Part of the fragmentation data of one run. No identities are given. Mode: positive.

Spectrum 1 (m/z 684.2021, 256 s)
ms2 = [(149.045, 37), (167.054, 6), (221.084, 45), (225.042, 39), (239.094, 18), (264.828, 5), (281.050, 10), (285.010, 26), (291.995, 4), (299.060, 19), (341.017, 81), (355.070, 66), (357.691, 4), (359.028, 100), (400.984, 11), (425.960, 4), (429.087, 34), (429.723, 4), (598.792, 5)]

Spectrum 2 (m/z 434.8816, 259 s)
ms2 = [(210.900, 12), (320.909, 34), (322.845, 100), (324.854, 38), (416.753, 9), (417.710, 5)]

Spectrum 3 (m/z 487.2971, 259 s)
ms2 = [(319.110, 19), (375.172, 100), (409.773, 4), (431.235, 7)]

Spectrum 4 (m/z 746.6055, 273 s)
ms2 = [(183.927, 100), (459.293, 4), (492.924, 4), (561.544, 30), (571.796, 6), (576.203, 6), (586.722, 6), (591.079, 8), (604.353, 5), (605.503, 46), (607.039, 5), (613.865, 5), (628.548, 19), (630.595, 8), (640.539, 6), (648.206, 13), (670.623, 5), (686.446, 9), (688.689, 6), (698.529, 7), (701.173, 6), (702.627, 7), (710.172, 15), (711.419, 14), (716.838, 17), (728.589, 59), (729.445, 46), (736.984, 5)]

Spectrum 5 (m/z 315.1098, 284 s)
ms2 = [(117.151, 26), (121.077, 9), (159.147, 7), (171.224, 7), (181.055, 15), (187.089, 22), (193.096, 9), (195.026, 7), (217.028, 7), (226.212, 11), (234.877, 7), (237.021, 7), (240.185, 16), (241.084, 11), (252.943, 6), (255.098, 14), (257.031, 15), (266.264, 8), (269.206, 13), (270.037, 12), (270.875, 15), (273.275, 13), (279.183, 9), (280.267, 12), (283.354, 13), (287.056, 11), (297.121, 100), (298.138, 24)]

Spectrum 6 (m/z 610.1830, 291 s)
ms2 = [(149.045, 19), (221.084, 29), (239.095, 9), (281.051, 14), (285.009, 26), (299.061, 16), (355.070, 100), (400.985, 10), (415.037, 8), (418.994, 7)]

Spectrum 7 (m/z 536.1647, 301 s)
ms2 = [(149.045, 62), (167.055, 13), (184.073, 4), (221.084, 13), (223.064, 12), (225.042, 4), (281.051, 84), (299.061, 100), (326.965, 8), (341.017, 12), (344.976, 21), (359.027, 15), (415.036, 51)]

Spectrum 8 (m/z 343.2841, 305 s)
ms2 = [(101.129, 14), (108.846, 6), (119.072, 30), (125.032, 7), (157.175, 7), (174.085, 7), (185.079, 6), (199.068, 12), (203.021, 7), (225.165, 14), (229.072, 6), (231.112, 100), (240.281, 58), (243.067, 92), (255.224, 7), (266.920, 15), (282.839, 37), (284.922, 10), (287.075, 15), (298.805, 50), (299.809, 15), (301.928, 9), (307.166, 14), (308.194, 5), (316.091, 11), (325.184, 77), (326.201, 30), (334.747, 13)]

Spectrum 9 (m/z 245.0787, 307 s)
ms2 = [(96.960, 2), (111.045, 4), (128.954, 7), (139.890, 2), (175.146, 2), (178.197, 2), (182.106, 2), (184.889, 6), (193.788, 2), (245.078, 100)]

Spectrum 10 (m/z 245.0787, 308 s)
ms2 = [(116.084, 10), (123.042, 9), (124.861, 11), (133.059, 15), (137.021, 5), (147.116, 16), (149.030, 8), (157.087, 9), (168.992, 16), (171.202, 24), (175.169, 4), (184.985, 23), (189.223, 15), (199.138, 11), (201.001, 11), (213.104, 28), (215.010, 18), (217.219, 7), (227.012, 100), (228.103, 17), (245.081, 53)]

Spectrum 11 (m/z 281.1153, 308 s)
ms2 = [(95.085, 1), (104.992, 13), (105.034, 1), (263.108, 1), (263.198, 1), (281.115, 100)]

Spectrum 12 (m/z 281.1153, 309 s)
ms2 = [(105.062, 22), (113.139, 4), (153.115, 6), (159.111, 7), (160.983, 7), (176.958, 4), (210.131, 5), (211.059, 8), (219.099, 4), (221.185, 10), (223.001, 11), (227.134, 5), (235.045, 10), (236.874, 9), (238.955, 5), (245.107, 36), (249.309, 14), (253.099, 7), (263.136, 100), (263.938, 7)]

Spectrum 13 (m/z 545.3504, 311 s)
ms2 = [(203.045, 7), (271.071, 8), (357.220, 10), (375.166, 8), (378.968, 17), (395.309, 12), (402.052, 15), (405.238, 11), (409.328, 12), (442.787, 9), (457.471, 9), (460.345, 7), (461.016, 10), (461.802, 10), (483.045, 14), (483.955, 14), (484.730, 24), (486.771, 27), (500.913, 22), (501.855, 12), (509.181, 14), (510.076, 15), (513.350, 18), (514.901, 7), (517.090, 9), (526.833, 39), (527.890, 100), (536.885, 13)]

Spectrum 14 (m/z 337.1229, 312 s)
ms2 = [(181.168, 4), (211.195, 7), (223.200, 5), (231.107, 22), (233.217, 5), (259.100, 19), (261.227, 6), (261.981, 6), (277.068, 8), (278.915, 7), (291.255, 12), (292.956, 6), (295.118, 6), (305.215, 14), (307.101, 4), (309.228, 7), (319.155, 100), (320.169, 10)]

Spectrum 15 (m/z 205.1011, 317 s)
ms2 = [(133.035, 100), (146.889, 23), (149.137, 9), (163.943, 12), (187.144, 16), (188.096, 10)]

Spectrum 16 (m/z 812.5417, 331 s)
ms2 = [(184.075, 19), (207.905, 56), (422.933, 6), (461.166, 7), (474.656, 4), (582.192, 6), (594.318, 6), (603.711, 6), (605.599, 100), (627.649, 65), (645.744, 7), (691.738, 5), (714.709, 66), (725.544, 81), (752.103, 9), (754.991, 5), (764.702, 4), (768.233, 9), (769.290, 13), (771.390, 6), (777.450, 8), (783.226, 15), (794.005, 29), (794.937, 19), (803.669, 4), (804.629, 6)]

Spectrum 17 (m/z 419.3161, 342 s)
ms2 = [(71.103, 9), (127.070, 50), (149.028, 9), (261.183, 4), (275.053, 100), (293.121, 33), (358.862, 9), (378.749, 6), (383.208, 4), (401.109, 16), (402.006, 10)]

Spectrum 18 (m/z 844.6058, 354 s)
ms2 = [(506.197, 4), (560.152, 6), (562.392, 4), (603.598, 8), (641.557, 6), (659.755, 100), (712.450, 4), (746.585, 6), (757.037, 5), (757.701, 23), (800.893, 7), (802.600, 4), (810.737, 5), (826.607, 12), (827.343, 16)]

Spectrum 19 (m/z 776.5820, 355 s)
ms2 = [(184.156, 6), (317.270, 8), (493.253, 9), (495.764, 12), (516.431, 12), (590.048, 9), (591.635, 100), (672.780, 11), (676.802, 6), (689.600, 16), (691.322, 6), (694.302, 15), (702.194, 12), (703.861, 17), (711.470, 12), (715.088, 16), (718.807, 17), (730.597, 12), (734.578, 7), (741.140, 22), (743.964, 8), (751.115, 6), (753.789, 12), (754.652, 14), (758.566, 37), (759.586, 11), (761.685, 10), (767.054, 23)]

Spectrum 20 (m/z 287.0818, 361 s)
ms2 = [(176.995, 100), (217.157, 11), (226.922, 5), (228.999, 5), (231.142, 7), (259.148, 5), (269.187, 22), (270.053, 4), (271.054, 5)]

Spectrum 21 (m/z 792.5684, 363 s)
ms2 = [(342.273, 7), (367.218, 6), (414.338, 10), (420.110, 5), (526.131, 6), (585.378, 10), (595.115, 6), (605.635, 22), (606.529, 16), (607.693, 100), (663.464, 5), (687.391, 9), (694.633, 49), (695.369, 12), (705.436, 12), (706.967, 10), (711.117, 21), (733.212, 7), (746.239, 7), (749.708, 5), (751.643, 5), (758.802, 6), (774.656, 43), (775.628, 20), (776.333, 6), (778.453, 15), (787.660, 10), (792.570, 41)]

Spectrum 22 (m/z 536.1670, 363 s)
ms2 = [(147.065, 6), (149.045, 79), (167.055, 16), (221.084, 15), (223.064, 9), (225.043, 12), (239.095, 6), (281.051, 91), (299.061, 100), (326.967, 10), (341.017, 10), (344.976, 40), (359.028, 13), (415.037, 15)]

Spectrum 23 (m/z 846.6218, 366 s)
ms2 = [(468.355, 5), (475.215, 6), (520.208, 6), (524.125, 9), (532.281, 4), (562.282, 63), (564.213, 98), (566.349, 5), (575.869, 5), (580.206, 11), (582.414, 6), (605.677, 31), (639.683, 9), (661.085, 37), (661.746, 100), (679.474, 19), (748.611, 29), (759.584, 19), (761.372, 6), (773.571, 5), (786.718, 8), (793.210, 8), (801.723, 7), (802.456, 9), (810.247, 5), (828.531, 67), (829.464, 6), (831.365, 9)]

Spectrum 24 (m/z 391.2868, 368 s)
ms2 = [(71.080, 7), (113.092, 32), (148.988, 88), (167.021, 18), (261.031, 26), (279.099, 100), (373.042, 5)]

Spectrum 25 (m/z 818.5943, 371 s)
ms2 = [(508.401, 7), (564.280, 4), (615.606, 8), (633.570, 100), (702.770, 8), (720.585, 16), (731.583, 26), (758.684, 5), (800.596, 34), (801.545, 5)]

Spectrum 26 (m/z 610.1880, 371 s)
ms2 = [(149.045, 19), (221.084, 31), (239.094, 12), (266.999, 5), (281.051, 15), (285.009, 33), (299.061, 20), (344.976, 5), (355.070, 100), (400.984, 11), (415.035, 8), (418.995, 7)]

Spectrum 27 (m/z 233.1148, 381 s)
ms2 = [(117.128, 5), (129.103, 7), (133.023, 5), (147.168, 5), (149.174, 4), (154.944, 10), (159.086, 9), (173.129, 8), (174.220, 6), (177.174, 13), (186.139, 6), (187.151, 7), (190.915, 8), (205.154, 16), (215.051, 100), (216.017, 13)]

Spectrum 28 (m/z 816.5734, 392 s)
ms2 = [(176.179, 4), (631.631, 100), (633.765, 4), (718.558, 11), (755.685, 6), (758.964, 7), (782.013, 6), (789.457, 4), (798.661, 22)]

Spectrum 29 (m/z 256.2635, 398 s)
ms2 = [(179.031, 5), (182.061, 4), (196.035, 4), (197.131, 7), (199.024, 9), (200.208, 5), (213.049, 9), (213.925, 11), (214.979, 6), (215.927, 62), (220.151, 14), (221.209, 10), (223.949, 6), (226.172, 5), (238.071, 100), (239.085, 53), (239.970, 26), (241.049, 7)]

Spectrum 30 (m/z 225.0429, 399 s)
ms2 = [(105.028, 18), (113.135, 5), (139.093, 6), (155.188, 5), (165.189, 12), (169.066, 6), (179.094, 17), (181.177, 6), (189.161, 18), (207.108, 100), (207.994, 8), (209.056, 66)]

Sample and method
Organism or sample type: Homo sapiens
Mass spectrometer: LTQ Orbitrap Velos
Run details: method: lipidomics LC-MS/MS, positive mode, C18 column, LTQ Orbitrap Velos; strain: Calu-3; extract: MPLEx chloroform/methanol, organic phase (lipids); time: 0 h; material: cultured lung cells, lipid extract; treatment: mock infection
Project: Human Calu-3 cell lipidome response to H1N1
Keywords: omics, lipidomics, H7N9
